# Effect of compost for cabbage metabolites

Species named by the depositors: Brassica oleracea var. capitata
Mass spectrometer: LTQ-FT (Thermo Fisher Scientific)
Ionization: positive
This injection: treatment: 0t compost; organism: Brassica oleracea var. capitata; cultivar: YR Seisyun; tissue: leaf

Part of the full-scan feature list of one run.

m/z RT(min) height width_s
812.419 33.29 1.5e4 17
308.000 33.32 2.0e4 72
309.997 33.32 1.8e4 50
117.591 33.32 9.1e3 41
834.408 33.32 8.8e3 33
376.020 33.32 8.2e3 39
382.029 33.35 2.9e4 11
1118.763 33.35 1.1e4 31
1121.730 33.38 1.5e4 65
304.645 33.38 8.8e3 33
610.295 33.42 1.3e4 21
241.074 33.45 1.4e4 76
117.589 33.45 1.4e4 46
559.363 33.45 9.8e3 46
382.029 33.51 2.7e4 13
727.328 33.51 9.3e3 66
316.278 33.54 3.2e4 9
541.281 33.54 2.9e4 43
249.206 33.54 1.9e4 17
316.288 33.54 1.7e4 7
315.093 33.54 1.7e4 18
1119.767 33.54 8.2e3 50
625.275 33.57 2.1e4 266
610.305 33.57 1.0e4 29
405.196 33.60 1.4e4 52
728.366 33.60 1.1e4 61
640.286 33.60 1.0e4 31
315.092 33.63 1.4e4 17
609.235 33.63 9.4e3 33
810.955 33.69 8.1e3 65
304.646 33.69 8.0e3 24
188.016 33.72 2.0e4 52
1126.687 33.72 1.2e4 74
382.029 33.75 2.7e4 24
223.535 33.75 1.2e4 26
304.646 33.78 8.8e3 15
612.289 33.81 1.3e4 79
726.346 33.84 1.1e4 44
249.206 33.87 1.7e4 13
224.185 33.87 1.1e4 22
